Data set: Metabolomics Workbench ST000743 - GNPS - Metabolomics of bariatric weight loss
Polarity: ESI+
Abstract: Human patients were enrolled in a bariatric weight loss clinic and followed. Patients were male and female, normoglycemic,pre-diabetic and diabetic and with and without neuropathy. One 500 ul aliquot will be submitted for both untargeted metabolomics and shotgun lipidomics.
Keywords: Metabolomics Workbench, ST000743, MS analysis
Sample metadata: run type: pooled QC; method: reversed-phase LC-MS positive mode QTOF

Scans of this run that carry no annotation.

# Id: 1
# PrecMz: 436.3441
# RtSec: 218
71.085 1%
88.110 1%
89.061 2%
133.087 3%
149.022 29%
167.034 5%
195.119 3%
212.084 1%
217.054 3%
261.041 4%
261.145 2%
279.159 6%
363.186 3%
377.129 13%
390.070 2%
391.286 37%
401.340 3%
418.373 2%
418.394 2%
419.305 2%
419.373 54%
436.342 100%

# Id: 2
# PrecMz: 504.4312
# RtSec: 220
88.120 6%
133.069 14%
149.021 11%
164.082 5%
165.094 9%
187.147 4%
313.273 5%
313.284 10%
327.267 3%
327.296 20%
337.217 17%
341.287 5%
391.276 26%
428.364 100%
446.380 83%
469.333 6%
469.341 8%
469.364 30%
469.435 6%
487.314 6%
487.400 18%
504.430 75%

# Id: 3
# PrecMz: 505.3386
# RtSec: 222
59.063 12%
89.061 15%
115.085 4%
133.084 19%
155.095 5%
177.111 16%
221.135 8%
265.165 3%
297.323 4%
341.339 5%
362.219 22%
370.730 4%
377.803 3%
385.376 4%
397.251 3%
447.377 20%
485.289 4%
487.402 4%
488.372 14%
496.878 100%
503.306 7%
505.341 81%

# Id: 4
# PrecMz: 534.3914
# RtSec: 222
88.112 100%
143.118 43%
144.110 46%
229.137 25%
283.264 12%
289.204 16%
339.184 13%
397.047 36%
439.120 58%
439.137 40%
457.270 51%
474.301 64%
475.248 15%
498.434 21%
499.227 11%
499.306 11%
517.228 16%
517.255 27%
517.308 16%
517.332 18%
517.353 22%
517.408 16%

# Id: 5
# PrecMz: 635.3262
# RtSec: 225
59.063 3%
133.084 1%
163.112 2%
219.175 4%
223.051 1%
241.197 1%
271.202 1%
279.112 1%
305.038 1%
335.179 1%
361.100 3%
411.093 1%
417.157 1%
467.144 5%
523.199 13%
523.245 1%
573.190 1%
579.263 15%
617.175 2%
618.437 1%
618.460 1%
635.329 100%

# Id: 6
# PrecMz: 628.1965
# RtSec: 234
207.031 5%
223.063 24%
241.073 3%
266.998 18%
281.051 17%
297.082 8%
341.019 15%
355.070 84%
371.102 100%
389.112 2%
429.089 15%
445.119 30%
593.157 9%
611.169 7%
628.196 79%

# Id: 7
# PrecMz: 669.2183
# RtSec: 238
59.063 15%
203.140 2%
219.174 100%
279.095 8%
279.110 5%
279.233 4%
280.235 2%
413.265 11%
517.323 3%
540.305 2%
541.462 2%
562.864 3%
596.373 27%
597.447 8%
607.002 2%
609.354 5%
651.469 3%
669.228 64%

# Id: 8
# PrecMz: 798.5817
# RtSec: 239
113.132 2%
149.023 15%
167.033 6%
184.073 11%
261.150 3%
279.159 7%
391.285 100%
408.310 5%
780.555 67%
798.571 70%

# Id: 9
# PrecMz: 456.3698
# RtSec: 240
127.076 3%
135.118 4%
149.132 3%
161.133 2%
163.148 3%
193.194 3%
315.304 13%
317.322 5%
333.315 28%
335.327 3%
351.328 45%
361.310 11%
377.347 2%
379.317 8%
395.353 6%
397.330 3%
414.271 10%
415.276 44%
421.337 10%
421.375 3%
439.344 100%
456.373 63%

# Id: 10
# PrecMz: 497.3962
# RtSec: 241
59.063 25%
104.110 3%
184.075 12%
185.079 2%
283.175 1%
332.871 2%
377.122 5%
377.284 3%
413.262 2%
415.266 20%
415.289 7%
420.355 1%
435.941 1%
437.328 1%
441.261 1%
453.271 12%
462.362 2%
462.411 5%
479.325 6%
479.390 1%
479.443 1%
497.397 100%

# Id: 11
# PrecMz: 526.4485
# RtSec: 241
88.077 1%
88.112 39%
118.047 1%
133.080 3%
184.072 2%
413.244 1%
413.268 10%
413.286 1%
455.417 3%
473.389 3%
473.438 13%
491.388 2%
491.410 2%
491.432 7%
491.461 7%
509.417 3%
509.452 4%
509.476 4%
526.446 100%

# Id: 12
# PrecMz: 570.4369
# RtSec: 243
133.064 2%
177.091 30%
255.234 3%
263.241 1%
281.243 1%
371.204 4%
371.222 2%
377.354 1%
405.363 2%
471.447 1%
489.467 17%
499.458 4%
507.448 1%
507.483 4%
517.467 12%
535.347 1%
535.411 1%
535.453 3%
535.477 10%
553.408 2%
553.482 19%
570.439 100%

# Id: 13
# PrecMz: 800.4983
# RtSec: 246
59.062 3%
149.023 4%
150.027 3%
167.033 2%
168.040 1%
184.072 9%
261.147 2%
279.153 1%
280.157 1%
391.284 15%
392.287 23%
393.292 13%
409.314 1%
410.328 2%
413.267 1%
414.282 2%
782.564 48%
800.501 100%

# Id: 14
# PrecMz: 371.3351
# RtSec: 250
55.056 3%
57.072 5%
59.062 4%
71.087 7%
83.049 6%
101.060 19%
111.043 28%
129.054 100%
147.064 24%
241.180 24%
259.191 32%
354.353 5%

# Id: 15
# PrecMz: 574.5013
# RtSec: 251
149.023 35%
195.176 2%
205.086 28%
279.159 77%
296.186 6%
311.291 3%
325.310 2%
401.411 9%
419.426 33%
437.435 78%
465.428 37%
521.456 15%
539.466 36%
557.473 100%

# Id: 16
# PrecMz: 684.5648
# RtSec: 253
89.060 1%
133.085 2%
177.108 1%
297.318 1%
341.343 1%
385.371 1%
414.265 1%
415.255 1%
429.101 1%
543.354 1%
602.408 1%
602.452 1%
611.378 1%
643.289 1%
667.338 1%
667.360 2%
667.461 1%
667.536 14%
684.561 100%

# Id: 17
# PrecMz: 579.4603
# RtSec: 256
301.142 62%
526.474 1%
543.477 4%
544.479 5%
561.490 8%
562.492 15%
579.460 100%

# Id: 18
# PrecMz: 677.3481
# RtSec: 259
59.061 5%
184.070 3%
538.378 3%
543.382 3%
558.160 5%
558.179 4%
579.516 4%
579.544 11%
616.183 15%
617.188 96%
617.393 4%
617.415 8%
617.435 2%
617.456 9%
619.411 5%
677.345 100%

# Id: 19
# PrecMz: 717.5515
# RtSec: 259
184.075 25%
326.333 2%
327.152 1%
391.274 1%
391.294 1%
392.291 1%
404.248 1%
445.335 1%
463.334 16%
491.795 1%
543.493 1%
593.832 1%
616.180 2%
616.203 1%
657.437 1%
699.537 1%
699.562 2%
700.386 1%
717.556 100%

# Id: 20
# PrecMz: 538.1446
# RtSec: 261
59.067 4%
167.994 4%
207.034 39%
223.063 100%
225.034 3%
265.018 4%
281.053 93%
297.083 19%
299.062 22%
366.371 7%
397.373 37%
415.037 3%
462.254 4%
480.254 3%
480.279 3%
503.099 12%
503.140 3%
520.361 6%
520.400 7%
521.097 3%
521.121 58%
538.148 58%

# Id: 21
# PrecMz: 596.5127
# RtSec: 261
89.061 1%
133.086 3%
177.112 2%
263.238 2%
281.245 1%
327.204 2%
515.485 8%
525.461 3%
533.500 3%
543.479 20%
543.522 1%
561.490 35%
579.388 1%
579.491 52%
596.512 100%

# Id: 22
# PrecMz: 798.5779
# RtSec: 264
149.023 10%
167.033 3%
184.073 19%
261.149 2%
279.158 4%
391.283 71%
408.309 3%
780.555 100%

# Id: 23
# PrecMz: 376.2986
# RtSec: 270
88.111 2%
267.271 2%
341.208 7%
341.309 23%
341.334 3%
359.319 17%
359.340 14%
376.299 100%

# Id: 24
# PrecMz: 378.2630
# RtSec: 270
83.085 9%
93.071 5%
97.063 5%
100.111 100%
163.072 7%
214.964 3%
217.050 20%
255.984 11%
256.980 17%
293.191 9%
325.226 10%
343.210 13%
361.300 37%

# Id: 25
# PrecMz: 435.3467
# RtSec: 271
148.120 3%
153.055 3%
221.114 2%
228.999 3%
295.189 3%
309.210 3%
323.219 2%
347.258 3%
365.267 3%
417.155 3%
417.341 6%
417.394 2%
418.165 100%
435.347 44%

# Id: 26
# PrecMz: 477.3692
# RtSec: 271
59.062 2%
213.165 3%
215.145 7%
223.053 11%
243.175 3%
271.205 15%
279.116 17%
305.036 12%
335.178 46%
361.097 31%
417.162 100%
477.374 10%

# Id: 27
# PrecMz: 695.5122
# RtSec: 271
512.446 13%
580.541 12%
636.438 24%
693.293 1%
695.515 100%

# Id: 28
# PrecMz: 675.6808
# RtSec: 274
184.073 100%
185.077 36%
186.077 14%
285.165 4%
321.312 4%
338.342 49%
397.299 5%
605.303 3%
616.173 10%
640.499 3%
657.518 8%
658.559 5%
673.374 4%
675.676 24%

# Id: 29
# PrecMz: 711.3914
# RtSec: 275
59.062 26%
88.111 100%
89.116 47%
184.071 50%
321.243 17%
413.271 53%
433.347 28%
475.258 21%
587.864 19%
649.387 44%
651.147 24%
651.327 20%
651.378 20%
651.469 15%
652.405 20%
652.427 33%
653.333 29%
655.136 20%
667.409 32%
694.349 15%
694.419 15%
694.507 62%

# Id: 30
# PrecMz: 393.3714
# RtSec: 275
57.073 3%
67.055 5%
71.087 8%
109.103 15%
114.136 4%
121.026 4%
122.033 3%
123.034 3%
149.023 100%
150.026 97%
151.028 62%
167.033 14%
168.037 20%
169.040 9%
267.265 2%
280.162 9%
281.168 13%
393.376 22%

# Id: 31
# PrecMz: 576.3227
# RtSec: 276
88.112 4%
279.158 3%
279.231 14%
280.171 3%
281.165 2%
367.338 3%
389.338 4%
403.366 3%
415.352 2%
447.351 3%
463.053 6%
479.082 29%
503.308 3%
520.109 15%
520.129 4%
523.451 14%
541.461 21%
541.486 3%
559.473 100%
576.325 27%

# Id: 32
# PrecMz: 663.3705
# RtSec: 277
59.063 3%
184.073 4%
185.073 2%
401.988 1%
509.168 2%
509.185 2%
509.207 2%
551.349 2%
603.427 2%
605.285 1%
605.313 6%
605.344 2%
607.400 2%
621.314 3%
621.335 1%
622.338 4%
627.438 2%
663.374 100%

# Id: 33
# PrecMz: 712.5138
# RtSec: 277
88.112 15%
89.114 2%
184.074 2%
279.111 1%
621.313 7%
623.346 1%
624.325 1%
627.442 1%
643.324 1%
644.289 2%
644.318 1%
644.339 1%
652.236 1%
694.374 6%
695.384 1%
695.420 1%
710.270 2%
712.522 100%

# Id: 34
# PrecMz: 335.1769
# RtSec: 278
57.073 8%
149.021 15%
159.075 8%
205.039 9%
223.057 6%
243.171 10%
256.960 17%
256.971 20%
271.195 20%
271.212 7%
277.135 10%
318.266 11%
335.177 100%

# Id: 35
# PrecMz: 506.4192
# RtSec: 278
88.112 100%
147.024 8%
171.136 15%
240.237 7%
240.259 7%
321.027 81%
377.077 18%
377.095 27%
377.110 5%
377.191 20%
386.283 18%
433.138 15%
433.158 46%
471.217 20%
489.220 69%
489.243 26%
489.281 15%
489.310 72%
489.334 15%
504.788 5%
506.426 84%

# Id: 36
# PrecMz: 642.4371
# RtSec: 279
337.185 2%
385.295 4%
457.134 2%
487.345 3%
505.354 7%
511.197 2%
512.193 8%
513.197 11%
568.256 5%
569.258 8%
624.323 4%
625.325 100%
625.407 6%
642.434 7%

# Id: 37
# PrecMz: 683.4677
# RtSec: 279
336.182 2%
454.129 2%
509.190 2%
510.191 9%
511.192 14%
566.255 7%
567.255 16%
621.318 4%
622.314 20%
623.319 100%

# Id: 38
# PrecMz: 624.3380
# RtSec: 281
223.051 9%
224.054 8%
225.057 7%
272.209 7%
273.211 7%
279.116 7%
280.117 9%
281.119 9%
282.121 5%
335.179 5%
336.183 11%
337.183 12%
338.186 6%
435.159 6%
454.122 9%
455.130 17%
456.133 17%
510.189 14%
511.188 64%
512.195 100%
567.258 25%
568.258 89%

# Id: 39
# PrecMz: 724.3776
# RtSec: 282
102.128 27%
103.088 4%
103.131 8%
104.072 3%
184.074 7%
510.185 5%
511.194 3%
566.238 3%
567.256 5%
621.313 14%
622.315 31%
623.317 100%
683.232 41%
722.108 3%

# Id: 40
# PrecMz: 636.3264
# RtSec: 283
337.148 15%
509.170 3%
509.191 9%
533.328 13%
533.358 2%
565.256 19%
601.495 4%
619.265 5%
619.293 30%
619.326 5%
619.401 8%
619.422 2%
621.286 5%
621.313 100%
636.336 20%

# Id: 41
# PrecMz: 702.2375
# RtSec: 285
147.065 2%
149.044 2%
207.032 5%
221.084 2%
223.063 21%
266.998 14%
281.051 26%
297.082 15%
315.092 5%
341.019 39%
355.071 91%
371.102 100%
429.090 72%
445.120 78%
463.132 3%
503.107 3%
519.139 6%
643.294 16%
644.297 25%
651.144 4%
667.180 25%
685.189 5%

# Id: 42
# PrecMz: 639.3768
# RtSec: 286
223.053 3%
271.207 2%
272.211 3%
279.115 4%
280.119 3%
335.179 4%
336.182 5%
453.125 4%
454.128 7%
509.188 11%
510.191 26%
565.250 5%
566.254 27%
621.313 4%
622.316 100%

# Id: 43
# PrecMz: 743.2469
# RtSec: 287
59.063 7%
123.094 1%
184.076 3%
413.263 2%
500.443 3%
560.501 3%
623.402 1%
623.417 3%
643.274 2%
643.315 2%
661.271 1%
682.892 3%
683.368 2%
683.436 1%
683.473 2%
683.521 1%
684.447 1%
685.186 2%
699.250 4%
699.278 2%
711.990 1%
743.240 100%

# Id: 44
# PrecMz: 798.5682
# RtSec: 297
184.073 20%
391.285 10%
780.557 84%
798.570 100%

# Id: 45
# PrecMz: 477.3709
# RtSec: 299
59.062 38%
86.069 2%
86.079 1%
86.105 2%
133.080 2%
193.087 1%
199.175 3%
417.137 5%
417.172 8%
445.373 22%
477.374 100%

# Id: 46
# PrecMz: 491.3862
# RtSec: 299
59.062 22%
83.086 1%
100.115 2%
101.072 1%
101.105 9%
418.249 2%
474.349 1%
491.385 100%

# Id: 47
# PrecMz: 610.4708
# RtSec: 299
165.090 23%
355.058 3%
431.391 100%
550.306 9%
575.473 10%
575.505 4%
592.506 10%
593.446 13%
593.474 6%
610.478 63%

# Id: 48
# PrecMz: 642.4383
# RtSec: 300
105.070 11%
347.233 3%
385.289 4%
385.299 2%
505.353 8%
505.379 3%
507.422 2%
519.327 11%
589.476 2%
601.441 6%
601.474 5%
607.383 2%
607.492 2%
625.414 100%
625.472 3%
642.438 75%

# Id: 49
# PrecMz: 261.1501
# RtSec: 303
98.975 100%
99.982 28%
140.008 8%
159.998 13%
160.036 48%

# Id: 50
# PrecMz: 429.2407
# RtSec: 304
59.063 2%
137.096 4%
165.091 100%
205.124 14%
412.389 8%
429.242 76%

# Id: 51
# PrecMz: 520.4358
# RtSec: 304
55.057 1%
59.066 3%
88.112 47%
102.132 5%
129.107 8%
133.083 2%
141.077 8%
171.147 4%
177.106 2%
184.077 9%
185.155 2%
265.172 6%
503.253 23%
503.320 42%
520.442 100%

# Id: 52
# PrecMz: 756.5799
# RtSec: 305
121.101 6%
163.145 6%
184.070 18%
191.183 6%
243.207 5%
327.300 5%
366.379 6%
393.355 4%
395.375 4%
463.445 12%
514.461 23%
515.467 21%
545.511 84%
562.564 12%
638.442 8%
638.470 22%
639.455 33%
697.476 4%
697.526 33%
698.522 100%
738.488 9%
756.580 70%

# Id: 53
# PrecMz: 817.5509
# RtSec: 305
163.111 3%
184.071 2%
219.174 6%
470.231 2%
503.293 2%
526.300 1%
576.275 8%
576.309 1%
632.339 16%
638.451 2%
675.546 1%
688.399 39%
697.537 4%
713.490 3%
744.464 10%
757.547 5%
759.576 5%
800.523 3%
817.554 100%

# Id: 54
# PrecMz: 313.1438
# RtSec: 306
65.040 4%
91.054 82%
149.023 100%
205.088 29%
239.073 9%
281.247 6%
296.191 5%
313.147 41%

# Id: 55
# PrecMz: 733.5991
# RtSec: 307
184.073 26%
675.546 100%
733.599 20%

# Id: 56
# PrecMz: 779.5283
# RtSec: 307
184.074 5%
514.461 11%
638.454 19%
697.524 71%
779.531 100%

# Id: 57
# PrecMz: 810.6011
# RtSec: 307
184.073 17%
697.528 2%
750.480 3%
752.524 70%
792.594 28%
810.601 100%

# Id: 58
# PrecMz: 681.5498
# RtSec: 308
59.064 1%
468.480 1%
474.467 1%
492.474 1%
498.486 11%
509.191 3%
565.252 2%
621.315 8%
622.483 27%
664.469 1%
679.389 1%
681.553 100%

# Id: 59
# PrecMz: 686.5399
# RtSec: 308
113.132 3%
149.024 27%
167.032 5%
184.073 19%
205.087 7%
261.161 2%
279.159 28%
391.285 100%
408.306 3%
492.473 3%
514.457 12%
514.477 4%
545.449 2%
638.461 22%
639.445 2%
675.547 74%
686.532 47%

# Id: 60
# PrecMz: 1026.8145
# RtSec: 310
697.518 100%
856.569 42%
856.597 24%
856.623 21%
